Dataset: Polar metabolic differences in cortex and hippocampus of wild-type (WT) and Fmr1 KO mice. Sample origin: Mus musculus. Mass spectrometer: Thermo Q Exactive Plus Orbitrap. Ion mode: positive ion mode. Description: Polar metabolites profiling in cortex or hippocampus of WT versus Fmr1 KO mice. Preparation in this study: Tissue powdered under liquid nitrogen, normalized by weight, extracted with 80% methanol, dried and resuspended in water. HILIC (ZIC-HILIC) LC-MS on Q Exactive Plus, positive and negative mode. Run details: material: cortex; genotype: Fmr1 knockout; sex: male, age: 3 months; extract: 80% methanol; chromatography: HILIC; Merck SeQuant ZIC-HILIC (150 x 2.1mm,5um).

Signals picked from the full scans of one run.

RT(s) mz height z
557 129.055 1.5e5 -
557 210.197 1.5e5 -
557 230.991 1.0e5 -
557 97.992 9.7e4 -
558 139.123 6.1e5 -
558 215.103 2.5e5 -
558 97.076 2.1e5 -
558 102.092 1.4e5 -
558 182.165 1.2e5 -
560 205.082 7.1e5 -
560 233.132 2.8e5 -
560 353.062 1.6e5 -
560 260.053 1.2e5 -
560 416.071 1.1e5 -
561 185.111 2.6e5 -
561 617.697 2.4e5 -
561 87.092 2.0e5 -
561 466.062 1.8e5 -
561 569.055 1.6e5 -
561 749.107 1.6e5 -
561 194.028 1.5e5 -
561 823.426 1.0e5 -
563 159.149 1.4e5 -
563 371.036 1.1e5 -
564 689.125 2.5e5 -
564 148.023 1.2e5 -
564 590.310 1.2e5 -
564 171.005 9.9e4 -
566 193.036 2.4e5 -
566 590.711 1.1e5 -
566 98.097 1.1e5 -
567 262.103 4.4e5 -
567 191.066 3.1e5 -
567 343.012 2.0e5 -
567 259.129 1.8e5 -
567 120.966 1.3e5 -
568 148.071 3.4e5 -
568 142.031 1.1e5 -
568 284.197 1.0e5 -
568 288.119 9.4e4 -
568 212.085 8.7e4 -
568 128.071 8.7e4 -
570 214.091 5.1e5 -
570 220.004 3.8e5 -
570 631.093 1.1e5 -
570 353.114 8.8e4 -
570 111.044 8.1e4 -
570 417.376 7.5e4 -
571 305.027 3.0e5 -
571 276.196 2.3e5 -
571 255.064 2.2e5 -
571 746.385 2.0e5 -
571 225.131 1.7e5 -
571 823.594 1.5e5 -
571 689.279 1.4e5 -
571 422.978 1.4e5 -
571 565.083 1.2e5 -
571 233.067 1.0e5 -
573 424.064 5.0e5 -
573 271.104 2.7e5 -
573 689.202 1.8e5 -
573 175.083 1.7e5 -
573 590.510 1.3e5 -
573 669.609 1.3e5 -
573 688.895 1.1e5 -
573 261.119 7.2e4 -
574 235.092 6.8e5 -
574 164.008 5.7e5 -
574 589.029 1.4e5 -
574 737.886 1.0e5 -
576 384.150 2.7e5 -
576 138.049 2.2e5 -
576 187.071 7.4e4 -
577 338.076 7.2e5 -
577 372.045 2.1e5 -
577 545.987 1.9e5 -
577 465.078 1.0e5 -
577 398.129 8.9e4 -
577 284.961 6.0e4 -
579 247.129 6.6e5 -
579 276.084 3.0e5 -
579 241.049 2.1e5 -
579 299.970 1.9e5 -
579 234.153 1.8e5 -
579 102.128 1.1e5 -
579 746.300 1.1e5 -
579 171.138 9.2e4 -
579 308.072 8.6e4 -
579 311.090 8.5e4 -
580 97.029 6.7e5 -
580 621.694 5.5e5 -
580 129.066 4.1e5 -
580 144.102 3.7e5 -
580 349.073 2.2e5 -
580 708.358 2.0e5 2
580 305.098 1.2e5 -
580 241.155 1.1e5 -
580 80.050 9.3e4 -
581 379.936 1.2e5 -
581 305.134 7.9e4 -
583 285.121 6.2e5 -
583 502.944 2.5e5 -
583 221.077 2.4e5 -
583 124.059 1.9e5 -
583 213.016 1.4e5 -
583 269.211 9.3e4 -
584 176.961 6.2e5 -
584 459.902 3.8e5 -
584 256.928 2.9e5 -
584 105.954 1.1e5 -
586 268.103 5.4e5 -
586 103.956 2.2e5 -
586 248.087 1.9e5 -
586 114.111 1.5e5 -
587 146.980 5.8e5 -
587 203.007 1.2e5 -
587 219.098 1.0e5 -
587 293.098 9.0e4 -
587 417.376 7.5e4 -
589 416.860 5.5e5 -
589 335.073 5.5e5 -
589 336.894 2.8e5 -
589 708.609 2.0e5 -
589 325.062 1.8e5 -
589 286.068 1.1e5 -
589 134.027 1.1e5 -
590 709.647 4.8e5 -
590 438.842 1.2e5 -
590 109.029 9.7e4 -
591 216.086 4.4e5 -
591 881.749 1.5e5 -
591 131.118 1.4e5 -
593 329.074 2.6e5 -
593 708.108 1.7e5 -
594 654.059 1.6e5 -
594 273.037 1.5e5 -
596 346.041 1.4e5 -
596 219.005 1.3e5 -
597 710.649 3.3e5 -
597 89.079 2.0e5 -
597 284.197 9.9e4 -
599 86.097 5.6e5 -
599 710.506 4.5e5 -
599 827.921 4.4e5 -
599 621.819 3.4e5 -
599 90.092 2.0e5 -
601 191.066 2.6e5 -
601 529.970 2.1e5 -
601 303.047 1.9e5 -
601 227.115 1.8e5 -
603 562.154 3.8e5 -
603 621.945 3.0e5 -
603 484.116 3.0e5 -
603 122.081 2.9e5 -
603 198.097 1.4e5 -
603 247.047 1.3e5 -
603 152.071 1.2e5 -
604 106.111 7.2e5 -
604 621.067 4.7e5 -
604 176.037 2.0e5 -
606 422.035 6.2e5 -
606 104.141 3.4e5 -
606 104.116 3.1e5 -
606 710.795 2.5e5 -
607 828.255 5.5e5 -
607 828.088 5.3e5 3
607 185.111 3.8e5 -
607 214.099 1.4e5 -
609 446.117 2.2e5 -
609 688.970 1.7e5 -
610 584.088 3.8e5 -
610 406.012 2.3e5 -
610 148.097 1.7e5 -
610 538.083 1.6e5 -
611 104.118 5.6e5 -
611 828.588 3.3e5 -
611 827.753 2.1e5 -
611 150.027 1.7e5 -
611 452.150 1.5e5 -
613 131.086 6.5e5 -
613 265.112 3.6e5 -
613 744.081 3.5e5 1
613 617.822 2.1e5 -
613 388.342 1.5e5 -
614 408.161 3.8e5 -
614 346.126 1.9e5 -
614 135.030 1.7e5 -
616 668.156 3.1e5 -
616 95.061 8.7e4 -
617 727.123 5.9e5 1
617 200.184 1.4e5 -
617 129.055 1.3e5 -
619 386.047 5.5e5 -
619 202.180 1.6e5 -
619 228.232 1.5e5 -
619 100.076 1.4e5 -
619 116.107 9.4e4 -
620 128.071 1.4e5 -
620 344.057 1.2e5 -
621 269.077 4.1e5 -
